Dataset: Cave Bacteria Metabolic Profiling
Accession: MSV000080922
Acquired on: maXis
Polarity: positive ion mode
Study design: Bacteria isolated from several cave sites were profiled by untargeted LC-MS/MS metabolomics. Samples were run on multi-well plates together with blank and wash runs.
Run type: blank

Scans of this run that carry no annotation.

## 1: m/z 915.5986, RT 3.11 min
Trace, <10%	154.056; 198.084; 219.119; 226.950; 229.120; 254.042; 285.811; 318.266; 338.146; 369.785; 403.189; 415.119; 418.166; 431.820; 440.972; 451.068; 506.663; 514.302; 536.081; 546.641; 550.238; 565.241; 679.662; 753.631; 783.387; 876.641; 913.592
Dominant, >70%	915.602

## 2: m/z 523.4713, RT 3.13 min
Minor, 10-30%	109.101; 123.119; 125.131; 134.849; 143.160; 185.896; 203.084; 243.235; 252.876; 256.112; 262.923; 289.286; 293.165; 307.106; 320.863; 385.190; 388.866; 389.211; 396.852; 413.173; 438.229; 440.696; 480.385; 521.301
Major, 30-70%	172.096; 184.888; 207.202
Dominant, >70%	523.468

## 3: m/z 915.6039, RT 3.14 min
Trace, <10%	137.067; 265.964; 300.996; 337.799; 369.277; 370.274; 387.268; 411.333; 413.274; 415.167; 464.713; 467.731; 481.187; 482.789; 504.660; 569.161; 572.657; 586.732; 600.681; 658.565; 753.675; 754.549; 800.842; 848.849; 865.646; 900.615; 913.594
Dominant, >70%	915.602

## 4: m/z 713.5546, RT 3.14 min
Trace, <10%	101.025; 165.164; 198.972; 226.226; 329.290; 355.278; 356.279; 370.265; 435.306; 545.457; 711.425; 713.548
Minor, 10-30%	109.028; 109.098; 123.117; 137.132; 176.990; 225.224; 253.255; 325.267; 327.256; 328.288; 411.308; 524.466
Major, 30-70%	327.286; 369.263; 523.472
Dominant, >70%	195.001

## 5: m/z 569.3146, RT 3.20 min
Trace, <10%	158.964; 164.934; 184.885; 200.855; 229.126; 249.946; 271.907; 280.150; 284.289; 285.122; 300.213; 301.140; 324.893; 339.317; 351.154; 380.232; 409.287; 421.697; 443.367; 457.291; 460.352; 481.261; 553.389; 567.300
Minor, 10-30%	162.911; 172.097; 226.951
Dominant, >70%	569.313

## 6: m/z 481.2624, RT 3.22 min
Trace, <10%	101.057; 109.102; 165.862; 170.967; 178.078; 184.890; 199.095; 217.034; 242.849; 265.212; 275.082; 284.813; 290.138; 293.224; 321.230; 343.223; 389.371; 420.901; 435.263; 442.375; 443.379; 445.415; 461.427; 478.317; 479.255; 479.670
Minor, 10-30%	172.109
Dominant, >70%	481.260

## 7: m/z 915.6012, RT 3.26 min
Trace, <10%	99.043; 109.031; 140.069; 226.219; 268.118; 284.829; 353.818; 364.938; 369.273; 370.260; 403.085; 413.225; 446.812; 457.321; 517.806; 532.685; 546.625; 572.405; 608.815; 609.615; 749.027; 753.556; 753.617; 755.646; 770.631; 828.540; 886.840
Dominant, >70%	915.602

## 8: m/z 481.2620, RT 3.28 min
Trace, <10%	135.003; 149.146; 163.147; 175.104; 181.046; 184.888; 186.106; 197.042; 203.072; 205.043; 215.068; 218.046; 218.078; 225.135; 240.046; 240.992; 242.247; 245.108; 281.799; 295.291; 380.868; 407.178; 419.793; 436.371; 436.425; 442.258; 479.254
Dominant, >70%	481.262

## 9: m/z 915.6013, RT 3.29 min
Trace, <10%	83.008; 109.031; 126.130; 127.052; 145.046; 203.001; 233.187; 325.158; 330.051; 354.840; 369.242; 370.270; 388.266; 389.269; 400.857; 421.228; 470.908; 481.257; 571.304; 592.688; 608.099; 615.651; 753.466; 753.545; 754.548; 851.619; 883.616
Dominant, >70%	915.601

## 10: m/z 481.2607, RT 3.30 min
Trace, <10%	135.082; 172.097; 178.174; 182.050; 183.175; 194.075; 196.866; 211.055; 212.925; 218.918; 240.077; 273.101; 285.025; 290.901; 301.223; 319.263; 320.226; 349.282; 382.222; 383.136; 408.708; 442.241; 466.179
Minor, 10-30%	184.893; 252.135; 272.143; 284.810
Dominant, >70%	481.259

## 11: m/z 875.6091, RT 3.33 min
Minor, 10-30%	78.062; 111.117; 115.078; 135.047; 143.098; 145.052; 184.064; 201.074; 207.203; 237.126; 237.159; 243.234; 298.246; 325.279; 326.271; 328.290; 387.284; 411.306; 435.304; 471.328; 695.537; 739.446
Major, 30-70%	109.027; 183.069; 299.257; 370.267
Dominant, >70%	327.287; 369.263

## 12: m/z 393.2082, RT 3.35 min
Minor, 10-30%	47.011; 95.087; 116.965; 132.994; 150.980; 154.015; 156.976; 164.014; 167.014; 170.931; 172.907; 173.074; 183.052; 184.887; 187.927; 189.008; 189.117; 199.028; 205.932; 215.065; 229.150; 273.147; 274.140; 292.905; 307.172; 331.176
Major, 30-70%	309.142
Dominant, >70%	393.210

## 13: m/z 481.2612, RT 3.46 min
Trace, <10%	149.022; 158.079; 172.098; 187.116; 195.049; 196.088; 210.926; 244.051; 246.882; 249.154; 251.113; 252.131; 260.918; 274.835; 289.171; 297.149; 297.955; 299.256; 305.819; 308.899; 358.903; 403.013; 421.228; 423.315; 461.680; 462.902
Minor, 10-30%	184.889
Dominant, >70%	481.261

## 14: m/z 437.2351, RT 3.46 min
Trace, <10%	100.022; 114.095; 134.865; 135.008; 135.922; 164.101; 181.062; 185.001; 191.003; 196.072; 203.866; 238.238; 239.243; 278.781; 299.786; 300.971; 316.156; 349.190; 362.194; 363.830; 372.208; 374.770; 378.238; 411.163; 435.217
Minor, 10-30%	205.034; 354.428
Dominant, >70%	437.233

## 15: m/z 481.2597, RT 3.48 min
Trace, <10%	116.076; 133.102; 166.944; 172.101; 173.001; 173.097; 177.008; 186.117; 188.929; 215.891; 228.894; 240.079; 254.095; 286.069; 295.950; 296.200; 297.817; 310.046; 310.873; 329.166; 367.056; 373.436; 401.219; 419.947; 421.411; 434.434; 438.891
Dominant, >70%	481.262

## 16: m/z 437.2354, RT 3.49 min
Trace, <10%	79.911; 109.102; 138.060; 141.037; 166.990; 169.041; 176.976; 184.885; 186.882; 199.029; 201.040; 211.072; 213.114; 227.141; 237.971; 239.129; 240.958; 251.866; 295.814; 297.114; 334.315; 337.090; 356.106; 365.812; 382.825; 393.173; 422.689
Dominant, >70%	437.233

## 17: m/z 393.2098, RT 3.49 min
Minor, 10-30%	115.963; 141.992; 156.978; 157.013; 165.128; 170.994; 172.098; 172.990; 174.993; 177.002; 177.175; 179.042; 183.000; 184.887; 186.923; 189.005; 196.071; 199.011; 205.040; 234.899; 237.916; 252.062; 282.951; 357.195; 381.406; 391.162; 391.346
Dominant, >70%	393.208

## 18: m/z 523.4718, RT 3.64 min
Minor, 10-30%	97.099; 110.099; 123.115; 137.132; 137.148; 138.904; 149.073; 174.991; 208.217; 212.076; 225.135; 225.177; 252.194; 277.113; 299.050; 301.140; 301.167; 317.213; 324.233; 337.108; 349.174; 380.060; 417.848; 421.840; 482.050; 503.311; 504.262
Dominant, >70%	523.476

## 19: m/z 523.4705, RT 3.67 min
Major, 30-70%	109.100; 111.056; 134.030; 172.094; 181.021; 186.939; 198.963; 219.056; 235.009; 254.098; 259.959; 264.946; 285.112; 295.820; 304.079; 311.171; 328.294; 331.258; 333.123; 338.851; 349.241; 351.116; 383.222; 443.810; 479.248; 482.251; 494.967
Dominant, >70%	523.468

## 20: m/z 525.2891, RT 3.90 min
Trace, <10%	158.985; 200.132; 268.268; 334.832; 424.764
Minor, 10-30%	95.083; 129.970; 171.983; 185.012; 190.863; 198.036; 198.963; 294.827; 296.143; 308.900; 358.811; 362.902; 363.319; 371.178; 398.771; 404.012; 409.219; 422.870; 433.222; 460.788; 472.753; 523.468
Dominant, >70%	525.289

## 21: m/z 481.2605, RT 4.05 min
Trace, <10%	143.079; 172.084; 194.081; 198.070; 230.888; 240.927; 246.857; 249.811; 254.884; 259.082; 282.873; 317.373; 319.004; 341.215; 354.937; 359.246; 363.728; 369.219; 369.918; 370.282; 414.984; 423.913; 434.210; 438.749; 446.786
Minor, 10-30%	190.869; 315.071
Dominant, >70%	481.261

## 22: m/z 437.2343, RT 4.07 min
Minor, 10-30%	100.078; 156.983; 169.999; 170.925; 172.102; 183.017; 198.937; 208.886; 214.864; 230.888; 240.083; 272.009; 279.877; 287.881; 297.026; 301.006; 308.819; 324.850; 327.222; 332.856; 341.168; 351.750; 353.820; 377.075; 398.112; 426.286; 435.224
Dominant, >70%	437.236

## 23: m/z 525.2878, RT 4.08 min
Minor, 10-30%	116.068; 147.083; 154.085; 155.116; 159.091; 178.944; 192.903; 214.914; 222.874; 232.933; 239.224; 244.125; 248.142; 272.097; 295.189; 313.124; 327.161; 345.001; 355.777; 355.803; 356.899; 361.302; 421.322; 426.906; 440.266; 499.227; 505.129
Dominant, >70%	525.288

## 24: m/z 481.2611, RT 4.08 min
Minor, 10-30%	145.053; 156.889; 178.896; 188.922; 189.875; 193.108; 204.116; 214.914; 216.951; 230.883; 232.889; 232.928; 250.939; 280.902; 282.888; 317.908; 329.071; 350.223; 378.791; 389.709; 398.807; 402.994; 422.821; 427.329; 441.129; 456.208; 468.745
Dominant, >70%	481.263

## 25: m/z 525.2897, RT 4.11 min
Minor, 10-30%	98.095; 133.100; 155.124; 179.091; 188.101; 206.938; 214.919; 230.129; 239.074; 248.899; 249.120; 250.942; 271.076; 283.069; 301.086; 333.658; 343.858; 356.772; 358.068; 364.119; 373.165; 402.372; 404.912; 441.795; 444.909; 468.962; 489.539
Dominant, >70%	525.290

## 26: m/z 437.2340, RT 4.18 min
Trace, <10%	129.970; 141.974; 230.995; 270.874; 300.896; 309.022; 309.141; 336.842; 362.860; 397.062; 402.834
Minor, 10-30%	174.902; 186.920; 188.920; 198.935; 204.929; 214.917; 222.940; 234.955; 242.850; 248.935; 250.940; 301.827; 321.833; 327.226; 375.402
Major, 30-70%	232.931
Dominant, >70%	437.235

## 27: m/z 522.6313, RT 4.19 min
Major, 30-70%	186.899; 218.866; 220.912; 229.126; 415.337; 420.388; 431.303; 433.834
Dominant, >70%	114.925; 115.127; 140.919; 192.790; 214.922; 230.886; 232.929; 234.927; 234.973; 248.893; 250.942; 253.131; 263.787; 351.862; 434.471; 443.131; 443.168; 458.844; 459.138; 499.280

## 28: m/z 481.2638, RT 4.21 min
Minor, 10-30%	97.989; 134.060; 172.096; 203.900; 214.921; 230.953; 232.927; 236.924; 248.897; 249.924; 258.900; 278.891; 297.064; 299.099; 313.902; 324.859; 326.867; 331.230; 336.861; 353.415; 362.876; 370.802; 390.860; 410.853; 429.852; 459.121; 465.125
Dominant, >70%	481.260

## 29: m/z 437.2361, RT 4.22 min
Minor, 10-30%	117.055; 125.994; 186.925; 198.977; 214.918; 216.929; 216.960; 261.121; 267.861; 287.983; 293.830; 300.827; 302.927; 315.803; 316.319; 335.177; 360.925; 371.132; 379.287; 380.902; 395.408; 399.824; 415.812; 422.029; 423.786
Major, 30-70%	232.928; 250.943
Dominant, >70%	437.234

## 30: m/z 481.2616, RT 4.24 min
Minor, 10-30%	131.089; 142.968; 144.082; 145.060; 158.084; 158.925; 192.911; 219.104; 220.905; 230.891; 248.901; 267.929; 268.128; 285.079; 323.997; 349.820; 355.323; 370.396; 391.949; 406.489; 412.999; 424.953; 442.329; 459.131; 461.219
Major, 30-70%	214.917; 232.926
Dominant, >70%	481.265

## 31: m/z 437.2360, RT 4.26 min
Trace, <10%	101.059; 123.073; 159.088; 174.909; 200.880; 216.952; 236.902; 303.868; 308.875; 316.909; 319.015; 325.839
Minor, 10-30%	164.883; 173.126; 214.920; 220.911; 226.064; 246.838; 247.116; 250.938; 268.965; 303.138; 316.863; 352.843; 367.354; 411.312; 435.006
Dominant, >70%	437.236

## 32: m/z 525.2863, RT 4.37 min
Minor, 10-30%	101.077; 120.982; 138.076; 139.085; 174.098; 186.950; 213.895; 226.007; 230.884; 275.059; 300.920; 313.211; 325.670; 332.779; 358.075; 359.272; 359.762; 382.763; 394.835; 399.879; 413.468; 435.884; 438.396; 441.234; 442.961; 465.888; 509.790
Dominant, >70%	525.287

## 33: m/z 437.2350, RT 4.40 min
Minor, 10-30%	130.894; 136.079; 149.110; 172.095; 181.222; 197.122; 214.917; 217.831; 218.113; 223.982; 237.055; 266.107; 266.921; 287.204; 292.177; 301.848; 308.351; 322.871; 328.392; 334.922; 337.208; 347.216; 350.346; 352.309; 353.179; 371.890; 380.336
Dominant, >70%	437.235

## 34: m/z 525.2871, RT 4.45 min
Minor, 10-30%	110.072; 120.084; 140.995; 143.001; 147.105; 185.102; 188.048; 227.147; 233.039; 250.927; 264.935; 311.174; 312.178; 329.091; 344.278; 345.024; 346.839; 369.881; 386.201; 396.654; 424.945; 426.779; 441.126; 447.975; 454.672; 458.231; 471.953
Dominant, >70%	525.290

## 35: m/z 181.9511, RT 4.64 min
Trace, <10%	100.935; 114.963; 115.004; 133.001; 134.081; 136.932; 150.921; 155.116; 162.909; 166.976
Minor, 10-30%	96.961; 98.973; 99.937; 99.976; 108.971; 113.964; 116.973; 122.085; 128.968; 137.963; 140.949; 141.958; 144.983; 150.987; 155.025; 161.011; 177.038
Dominant, >70%	97.967

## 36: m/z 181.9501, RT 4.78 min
Trace, <10%	81.898; 95.978; 96.935; 114.967; 118.940; 134.081; 135.093; 136.102; 136.948; 138.965; 140.950; 144.964; 145.983; 153.147; 160.910; 165.141
Minor, 10-30%	69.914; 98.963; 100.932; 113.963; 115.061; 121.972; 122.954; 141.958; 148.974; 151.051; 159.968
Dominant, >70%	97.969

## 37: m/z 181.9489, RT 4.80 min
Trace, <10%	54.957; 98.934; 98.975; 100.930; 109.060; 111.969; 114.976; 116.973; 126.969; 131.967; 150.914; 152.113; 153.137; 157.046; 160.027; 161.933; 164.065
Minor, 10-30%	99.938; 103.051; 108.046; 113.966; 118.941; 123.894; 129.072; 133.994; 136.953
Major, 30-70%	141.956
Dominant, >70%	97.969

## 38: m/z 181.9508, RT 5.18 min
Trace, <10%	95.969; 117.979; 142.955; 144.008
Minor, 10-30%	95.089; 98.942; 100.930; 110.009; 115.053; 115.984; 116.932; 119.942; 120.077; 128.948; 131.979; 134.014; 141.958; 145.058; 152.103; 153.967; 159.958; 160.008; 169.083; 174.043; 176.977
Major, 30-70%	113.963; 118.943
Dominant, >70%	97.969

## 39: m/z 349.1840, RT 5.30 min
Trace, <10%	100.951; 127.972; 154.985; 172.858; 189.041; 194.885; 195.017; 211.038; 228.963; 246.033; 282.865; 299.030; 312.899; 328.140
Minor, 10-30%	136.079; 139.977; 197.075; 202.863; 245.865; 267.082; 269.898; 285.089; 286.897; 293.347; 301.876; 307.193; 329.075
Dominant, >70%	349.184

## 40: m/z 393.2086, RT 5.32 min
Trace, <10%	123.061; 132.106; 149.019; 165.035; 181.107; 183.046; 187.017; 195.021; 209.004; 234.023; 241.930; 285.083; 285.123; 292.160; 308.134; 309.157; 311.167; 317.954; 323.890; 324.029; 327.160; 327.247; 329.175; 330.173; 336.412; 365.197
Minor, 10-30%	347.190
Dominant, >70%	393.211

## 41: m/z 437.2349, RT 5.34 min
Trace, <10%	130.088; 141.959; 172.974; 249.048; 249.085; 274.078; 288.911; 317.954; 351.064; 355.225
Minor, 10-30%	120.079; 127.866; 146.062; 151.033; 162.090; 180.033; 200.005; 211.142; 226.106; 287.116; 304.954; 310.904; 335.173; 339.002; 351.173; 389.728; 409.846
Dominant, >70%	437.236

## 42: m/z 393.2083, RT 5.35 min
Trace, <10%	98.975; 105.032; 149.020; 150.997; 172.998; 193.066; 198.862; 228.170; 232.175; 263.900; 285.088; 286.137; 286.951; 299.129; 307.133; 307.947; 309.144; 312.171; 315.003; 319.761; 327.158; 327.193; 329.173; 347.181; 347.203; 365.198
Minor, 10-30%	311.172
Dominant, >70%	393.209

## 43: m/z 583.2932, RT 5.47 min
Trace, <10%	157.108
Minor, 10-30%	104.050; 165.085; 172.100; 187.149; 196.116; 207.971; 261.056; 267.058; 294.301; 301.058; 317.069; 325.915; 364.683; 368.314; 383.829; 410.007; 420.886; 421.506; 421.812; 428.995; 469.210; 483.038; 485.133; 507.267; 547.862
Major, 30-70%	525.293
Dominant, >70%	583.295

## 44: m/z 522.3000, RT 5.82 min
Dominant, >70%	142.000; 152.994; 155.116; 159.090; 170.942; 171.017; 172.094; 224.939; 231.122; 242.272; 245.949; 248.147; 249.127; 256.975; 281.096; 285.116; 315.079; 318.018; 333.103; 340.915; 341.121; 345.970; 447.235; 450.705; 469.344; 477.823; 488.726; 520.302

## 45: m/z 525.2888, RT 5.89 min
Trace, <10%	58.937; 121.096; 141.082; 153.090; 162.924; 165.106; 214.075; 220.902; 240.132; 253.950; 261.105; 293.051; 305.694; 309.207; 326.220; 336.930; 354.911; 356.929; 360.977; 391.902; 425.244; 453.038
Minor, 10-30%	172.096; 245.070; 254.096; 344.311; 385.124
Dominant, >70%	525.287

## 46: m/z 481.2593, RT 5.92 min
Trace, <10%	160.006; 160.994; 173.118; 192.945; 211.130; 217.037; 231.108; 233.072; 236.138; 245.080; 249.983; 252.024; 267.139; 273.187; 289.878; 319.892; 336.868; 341.047; 357.240; 373.148; 375.213; 396.974; 412.066; 419.125; 479.304
Minor, 10-30%	136.072; 241.091
Dominant, >70%	481.262

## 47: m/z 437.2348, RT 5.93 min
Trace, <10%	112.966; 153.068; 171.983; 179.964; 188.148; 204.889; 225.079; 230.980; 251.044; 280.955; 282.918; 290.999; 316.817; 320.831; 322.132; 323.000; 334.882; 349.036; 351.131; 359.181; 366.763; 396.108; 435.261
Minor, 10-30%	124.085; 307.988; 329.369; 426.717
Dominant, >70%	437.235

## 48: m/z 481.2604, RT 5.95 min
Trace, <10%	146.979; 158.977; 173.982; 193.049; 201.097; 251.160; 254.101; 265.143; 295.202; 301.841; 318.972; 357.071; 405.207; 428.204
Minor, 10-30%	170.072; 172.092; 211.162; 212.087; 227.105; 240.083; 262.932; 275.900; 285.011; 323.235; 353.209; 467.175; 475.240
Dominant, >70%	481.259

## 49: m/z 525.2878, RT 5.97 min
Trace, <10%	120.079; 165.164; 168.074; 177.052; 212.107; 243.107; 254.095; 283.982; 315.158; 322.018; 330.990; 359.038; 359.257; 435.014; 478.287
Minor, 10-30%	49.896; 119.087; 159.090; 210.879; 212.087; 224.873; 254.130; 264.178; 303.179; 313.190; 331.102; 347.083
Dominant, >70%	525.289

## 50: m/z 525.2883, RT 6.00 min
Trace, <10%	130.088; 238.100; 242.909; 245.136; 256.235; 260.912; 268.121; 277.048; 285.005; 315.231; 328.082; 348.017; 382.316; 382.429; 386.279; 393.047; 443.856; 477.292
Minor, 10-30%	95.085; 159.096; 213.023; 217.925; 286.806; 296.050; 321.086; 325.941; 351.180
Dominant, >70%	525.286

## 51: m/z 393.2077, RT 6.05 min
Trace, <10%	112.087; 132.990; 149.025; 151.021; 152.029; 167.116; 170.970; 172.097; 181.027; 192.059; 210.089; 214.118; 227.063; 247.075; 301.120; 309.155; 327.179; 336.736; 345.104
Minor, 10-30%	140.097; 198.075; 199.035; 227.150; 267.087; 348.191; 391.197; 391.233
Dominant, >70%	393.211
